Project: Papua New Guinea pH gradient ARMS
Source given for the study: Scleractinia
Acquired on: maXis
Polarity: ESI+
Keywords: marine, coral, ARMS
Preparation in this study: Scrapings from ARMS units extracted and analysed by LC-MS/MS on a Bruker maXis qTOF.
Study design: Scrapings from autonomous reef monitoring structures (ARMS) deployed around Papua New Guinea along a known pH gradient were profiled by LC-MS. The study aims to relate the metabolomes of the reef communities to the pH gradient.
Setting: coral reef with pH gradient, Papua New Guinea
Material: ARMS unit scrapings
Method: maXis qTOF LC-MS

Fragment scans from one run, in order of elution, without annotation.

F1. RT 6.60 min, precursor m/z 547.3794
128.953  120 / 158.960  147 / 205.156  123 / 364.174  162 / 375.178  177 / 392.880  137 / 427.048  142 / 434.325  132 / 481.314  127 / 547.381  1000

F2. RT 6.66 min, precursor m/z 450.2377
149.063  203 / 165.083  190 / 195.927  173 / 208.095  180 / 229.934  229 / 240.145  186 / 390.215  1000 / 391.214  396 / 433.261  203 / 450.241  242

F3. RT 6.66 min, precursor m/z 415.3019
123.043  171 / 138.130  125 / 171.059  156 / 179.148  149 / 263.035  130 / 279.206  127 / 328.850  152 / 372.167  130 / 398.312  130 / 415.302  1000

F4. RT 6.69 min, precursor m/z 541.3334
99.046  90 / 173.155  93 / 197.077  109 / 203.050  104 / 259.930  85 / 267.180  106 / 362.221  100 / 387.201  108 / 442.490  101 / 541.336  1000

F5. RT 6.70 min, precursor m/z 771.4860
223.113  137 / 337.108  127 / 362.937  132 / 443.189  127 / 485.050  139 / 506.040  127 / 507.290  141 / 598.986  139 / 669.102  159 / 771.486  1000

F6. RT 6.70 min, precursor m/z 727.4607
149.017  114 / 158.959  190 / 266.211  173 / 313.116  100 / 343.120  96 / 382.076  151 / 394.124  94 / 571.748  98 / 594.814  127 / 727.466  1000

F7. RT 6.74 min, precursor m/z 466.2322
169.099  64 / 225.163  63 / 299.246  66 / 309.123  94 / 315.128  77 / 370.239  107 / 378.215  172 / 429.272  84 / 430.266  96 / 466.234  1000

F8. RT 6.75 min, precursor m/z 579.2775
301.139  74 / 302.143  39 / 309.115  1000 / 310.119  247 / 311.113  52 / 311.145  37 / 313.117  51 / 327.125  367 / 328.131  100 / 329.155  39

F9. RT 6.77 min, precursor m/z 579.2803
301.141  1000 / 301.297  34 / 302.143  155 / 303.148  53 / 309.117  673 / 310.117  177 / 311.144  45 / 315.134  59 / 327.126  109 / 445.100  36

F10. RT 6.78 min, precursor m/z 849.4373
214.086  105 / 237.139  110 / 307.106  115 / 309.116  1000 / 310.118  431 / 311.129  230 / 327.125  337 / 344.169  99 / 374.082  103 / 451.114  117

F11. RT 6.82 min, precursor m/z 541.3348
135.000  125 / 250.113  136 / 263.123  117 / 285.284  121 / 301.147  121 / 364.916  115 / 367.822  117 / 404.320  117 / 447.103  136 / 541.338  1000

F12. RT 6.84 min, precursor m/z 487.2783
161.126  174 / 275.051  220 / 383.155  223 / 401.164  266 / 431.271  213 / 463.045  187 / 467.264  213 / 484.223  187 / 485.264  341 / 487.282  1000

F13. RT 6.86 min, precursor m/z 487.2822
123.039  68 / 158.994  81 / 329.007  58 / 374.198  56 / 376.226  57 / 384.170  67 / 443.297  179 / 444.300  75 / 485.268  160 / 487.287  1000

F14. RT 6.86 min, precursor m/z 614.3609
301.056  315 / 374.153  522 / 450.206  278 / 476.221  534 / 477.219  498 / 487.253  427 / 488.258  317 / 545.293  746 / 546.298  1000 / 547.307  290

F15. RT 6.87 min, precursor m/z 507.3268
148.998  208 / 293.106  201 / 302.915  205 / 329.073  240 / 397.222  212 / 435.054  229 / 504.258  607 / 505.250  674 / 505.313  316 / 507.332  1000

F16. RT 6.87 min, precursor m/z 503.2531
123.116  518 / 125.098  579 / 132.994  526 / 168.092  562 / 184.053  491 / 338.884  544 / 351.108  544 / 444.224  1000 / 446.230  728 / 459.302  526

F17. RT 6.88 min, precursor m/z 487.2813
143.106  106 / 163.042  121 / 163.144  146 / 198.093  124 / 216.924  130 / 305.177  119 / 313.211  117 / 443.303  172 / 485.265  126 / 487.283  1000

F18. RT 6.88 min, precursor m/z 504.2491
135.005  40 / 166.090  42 / 189.157  41 / 217.108  44 / 371.157  53 / 408.257  42 / 444.232  96 / 445.229  89 / 446.227  42 / 504.251  1000

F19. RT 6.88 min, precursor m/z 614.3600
107.054  213 / 209.162  216 / 374.155  420 / 477.221  348 / 488.273  204 / 512.309  273 / 545.298  546 / 546.299  228 / 547.299  471 / 614.363  1000

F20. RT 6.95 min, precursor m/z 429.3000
107.084  271 / 164.112  240 / 199.138  271 / 213.123  250 / 255.205  271 / 258.984  253 / 283.207  431 / 301.215  281 / 302.214  333 / 429.305  1000

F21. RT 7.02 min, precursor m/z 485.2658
135.079  19 / 177.188  17 / 224.948  17 / 288.937  17 / 331.156  18 / 441.285  21 / 466.303  18 / 470.242  53 / 483.319  31 / 485.268  1000

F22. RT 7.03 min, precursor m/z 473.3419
135.120  128 / 155.105  130 / 158.971  128 / 271.206  135 / 347.139  137 / 378.211  144 / 401.208  130 / 434.766  180 / 471.294  160 / 473.344  1000

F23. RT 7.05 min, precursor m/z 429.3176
158.964  129 / 170.105  98 / 220.934  166 / 239.065  101 / 257.130  106 / 264.038  103 / 289.255  105 / 299.313  113 / 427.198  115 / 429.320  1000

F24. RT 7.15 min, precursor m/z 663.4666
305.904  161 / 318.233  146 / 349.178  158 / 365.193  164 / 385.172  176 / 388.871  188 / 407.174  152 / 463.095  155 / 482.000  140 / 663.470  1000

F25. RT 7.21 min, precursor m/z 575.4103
217.081  94 / 243.133  81 / 250.146  83 / 289.145  83 / 304.116  83 / 304.910  169 / 443.100  83 / 501.300  96 / 509.144  91 / 575.414  1000

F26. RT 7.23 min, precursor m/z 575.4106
143.024  129 / 200.944  156 / 249.146  119 / 291.159  124 / 294.192  158 / 349.181  140 / 461.369  182 / 505.238  174 / 572.413  158 / 575.411  1000

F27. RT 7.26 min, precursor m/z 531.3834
159.959  108 / 194.930  117 / 262.927  186 / 270.967  123 / 290.925  112 / 313.892  119 / 362.055  129 / 388.318  108 / 529.282  159 / 531.387  1000

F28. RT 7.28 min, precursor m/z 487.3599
123.083  78 / 128.949  108 / 136.036  73 / 165.084  71 / 367.199  188 / 370.174  107 / 387.202  86 / 397.198  79 / 485.324  76 / 487.361  1000

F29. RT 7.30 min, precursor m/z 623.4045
220.935  116 / 295.164  229 / 359.194  133 / 501.227  101 / 545.230  128 / 605.245  103 / 605.398  229 / 606.230  133 / 607.264  126 / 623.409  1000

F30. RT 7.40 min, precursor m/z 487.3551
128.951  865 / 173.079  717 / 205.080  687 / 300.915  687 / 332.836  731 / 372.236  731 / 382.318  1000 / 417.073  731 / 471.329  821 / 485.261  896
